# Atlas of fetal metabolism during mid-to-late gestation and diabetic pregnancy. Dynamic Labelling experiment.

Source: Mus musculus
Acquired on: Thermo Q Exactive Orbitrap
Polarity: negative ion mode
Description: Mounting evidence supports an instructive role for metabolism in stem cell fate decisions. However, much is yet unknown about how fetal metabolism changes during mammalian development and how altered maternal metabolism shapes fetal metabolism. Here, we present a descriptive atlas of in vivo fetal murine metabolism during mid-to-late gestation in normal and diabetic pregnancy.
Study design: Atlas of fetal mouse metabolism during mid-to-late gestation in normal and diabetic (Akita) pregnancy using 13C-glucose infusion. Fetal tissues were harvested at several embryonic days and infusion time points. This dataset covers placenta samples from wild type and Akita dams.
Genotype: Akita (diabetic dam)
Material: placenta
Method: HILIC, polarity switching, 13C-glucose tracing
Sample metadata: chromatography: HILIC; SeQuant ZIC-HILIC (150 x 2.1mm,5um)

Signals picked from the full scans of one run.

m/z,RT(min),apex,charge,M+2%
243.061,9.93,8.5e4,-,-
96.962,9.93,6.5e4,-,-
395.086,9.93,5.5e4,-,-
336.897,9.93,5.0e4,-,-
264.898,9.93,4.9e4,-,-
238.900,9.93,3.8e4,-,-
236.911,9.93,3.2e4,-,-
258.893,9.93,2.7e4,-,-
94.982,9.93,2.1e4,-,-
273.898,9.93,1.6e4,-,-
247.056,10.00,5.8e4,-,-
229.045,10.00,5.0e4,-,-
273.037,10.00,4.9e4,-,-
205.034,10.00,4.8e4,-,-
175.997,10.00,4.1e4,-,-
411.088,10.00,2.6e4,-,-
292.891,10.05,5.4e4,-,-
293.890,10.05,1.1e4,-,-
174.953,10.10,9.3e4,-,-
224.915,10.10,6.4e4,-,-
198.935,10.10,2.6e4,-,-
258.902,10.10,1.8e4,-,-
136.961,10.10,1.3e4,-,-
238.928,10.10,1.2e4,-,-
286.012,10.10,1.1e4,-,-
125.096,10.10,1.0e4,-,-
359.869,10.10,8.6e3,-,-
162.959,10.16,1.7e5,-,-
773.195,10.16,5.3e4,-,-
929.297,10.16,3.8e4,1,-
463.965,10.16,3.1e4,-,-
264.908,10.16,2.8e4,-,-
166.974,10.16,2.3e4,-,-
304.900,10.16,2.2e4,-,-
174.961,10.16,1.9e4,-,-
196.928,10.16,1.6e4,-,-
136.935,10.16,1.2e4,-,-
280.881,10.16,1.2e4,-,-
275.017,10.22,6.1e4,-,-
336.015,10.22,5.7e4,-,-
307.150,10.22,1.9e4,-,-
625.184,10.28,6.9e4,-,-
233.923,10.28,5.5e4,-,-
310.901,10.28,3.3e4,-,-
95.984,10.28,1.2e4,-,-
322.884,10.28,1.1e4,-,-
209.933,10.28,1.1e4,-,-
264.160,10.28,9.6e3,-,-
154.050,10.28,8.8e3,-,-
286.889,10.28,8.1e3,-,-
78.958,10.34,2.0e5,-,-
626.050,10.34,1.9e5,1,-
610.088,10.34,1.7e5,-,-
607.078,10.34,1.5e5,-,-
208.933,10.34,1.4e5,-,-
648.032,10.34,1.0e5,-,-
286.911,10.34,7.5e4,-,-
210.930,10.34,5.4e4,-,-
220.504,10.34,4.5e4,-,-
670.013,10.34,4.3e4,-,-
989.318,10.34,3.6e4,1,-
303.035,10.34,3.5e4,-,-
288.908,10.34,3.4e4,-,-
362.049,10.34,3.2e4,-,-
463.997,10.34,3.1e4,-,-
268.901,10.34,1.6e4,-,-
287.910,10.34,1.2e4,-,-
253.905,10.34,1.2e4,-,-
122.031,10.34,1.2e4,-,-
246.056,10.34,1.0e4,-,-
153.091,10.34,9.2e3,-,-
360.868,10.34,9.1e3,-,-
504.942,10.39,2.0e5,-,-
526.923,10.39,1.2e5,-,-
290.967,10.39,9.1e4,-,-
548.905,10.39,5.4e4,-,-
211.000,10.39,2.8e4,-,-
323.027,10.39,2.7e4,-,-
570.887,10.39,2.2e4,-,-
189.040,10.39,2.1e4,-,-
231.991,10.39,1.4e4,-,-
308.056,10.39,1.2e4,-,-
253.085,10.39,8.6e3,-,-
85.028,10.45,1.9e5,-,-
113.013,10.45,3.0e4,-,-
545.170,10.45,1.6e4,-,-
535.082,10.51,1.9e5,2,-
356.386,10.51,6.4e4,-,-
94.983,10.51,1.6e4,-,-
117.054,10.51,1.2e4,-,-
221.117,10.51,9.7e3,-,-
304.060,10.56,6.4e4,-,-
162.892,10.56,5.3e4,-,-
156.893,10.56,3.3e4,-,-
160.891,10.56,3.3e4,-,-
159.892,10.56,3.3e4,-,-
86.031,10.56,2.7e4,-,-
164.894,10.56,2.0e4,-,-
161.893,10.56,1.9e4,-,-
158.892,10.56,1.7e4,-,-
103.039,10.56,1.3e4,-,-
125.899,10.56,1.2e4,-,-
213.000,10.62,1.8e5,-,-
147.028,10.62,1.3e5,-,-
293.996,10.62,1.2e5,-,-
340.947,10.62,8.0e4,-,-
372.969,10.62,7.9e4,-,-
130.997,10.62,6.9e4,-,-
274.975,10.62,6.6e4,-,-
230.985,10.62,6.5e4,-,-
157.013,10.62,6.1e4,-,-
134.893,10.62,4.9e4,-,-
217.015,10.62,4.8e4,-,-
154.997,10.62,4.5e4,-,-
402.010,10.62,4.3e4,-,-
250.956,10.62,3.8e4,-,-
380.939,10.62,3.1e4,-,-
114.935,10.62,1.6e4,-,-
136.890,10.62,1.5e4,-,-
396.864,10.62,1.3e4,-,-
145.982,10.62,1.2e4,-,-
141.029,10.62,9.5e3,-,-
231.005,10.62,8.8e3,-,-
175.023,10.68,1.2e5,-,-
205.034,10.68,2.8e4,-,-
386.032,10.68,2.6e4,-,-
167.943,10.73,1.1e4,-,-
341.997,10.79,1.8e5,-,-
360.969,10.79,1.7e5,-,-
345.008,10.79,1.7e5,-,-
304.078,10.79,1.1e5,-,-
260.891,10.79,6.4e4,-,-
286.067,10.79,6.3e4,-,-
259.022,10.79,4.9e4,-,-
237.870,10.79,4.3e4,-,-
238.909,10.79,4.2e4,-,-
168.989,10.79,3.9e4,-,-
363.980,10.79,2.7e4,-,-
366.990,10.79,2.4e4,-,-
239.870,10.79,2.4e4,-,-
220.899,10.79,2.4e4,-,-
194.913,10.79,1.8e4,-,-
318.847,10.79,1.7e4,-,-
71.012,10.79,1.6e4,-,-
215.055,10.79,1.0e4,-,-
142.086,10.79,9.8e3,-,-
119.060,10.79,9.2e3,-,-
264.951,10.84,8.7e4,-,-
240.870,10.84,6.7e4,-,-
238.869,10.84,5.0e4,-,-
234.871,10.84,4.2e4,-,-
166.974,10.84,2.8e4,-,-
242.872,10.84,2.6e4,-,-
236.869,10.84,2.3e4,-,-
370.870,10.84,1.7e4,-,-
286.933,10.84,1.6e4,-,-
615.090,10.84,1.3e4,-,-
155.045,10.84,9.4e3,-,-
234.157,10.84,9.0e3,-,-
240.889,10.90,1.2e4,-,-
526.817,10.96,1.3e4,-,-
221.081,10.96,1.0e4,-,-
171.959,11.01,3.9e4,-,-
368.998,11.01,3.7e4,-,-
194.895,11.01,1.7e4,-,-
286.924,11.01,1.4e4,-,-
440.858,11.01,1.3e4,-,-
136.990,11.01,9.0e3,-,-
201.134,11.08,1.3e5,-,-
282.910,11.08,1.8e4,-,-
166.956,11.08,1.4e4,-,-
260.128,11.08,9.5e3,-,-
310.877,11.14,6.0e4,-,-
194.914,11.14,2.1e4,-,-
293.898,11.14,1.9e4,-,-
329.895,11.14,1.2e4,-,-
523.937,11.14,1.1e4,-,-
200.172,11.14,8.8e3,-,-
294.903,11.19,1.0e5,-,-
220.935,11.19,5.3e4,-,-
319.898,11.19,2.0e4,-,-
116.923,11.19,1.5e4,-,-
359.890,11.19,1.2e4,-,-
244.874,11.19,1.0e4,-,-
326.850,11.19,9.5e3,-,-
216.134,11.26,1.6e4,-,-
161.092,11.26,1.4e4,-,-
205.159,11.26,1.2e4,-,-
361.003,11.26,1.1e4,-,-
256.914,11.26,1.1e4,-,-
126.029,11.26,1.0e4,-,-
189.123,11.31,6.0e4,-,-
380.861,11.31,3.2e4,-,-
116.932,11.31,1.4e4,-,-
90.026,11.31,9.4e3,-,-
172.141,11.31,7.5e3,-,-
192.910,11.37,1.7e5,-,-
579.025,11.37,1.4e5,-,-
196.902,11.37,1.4e5,-,-
114.933,11.37,1.3e5,-,-
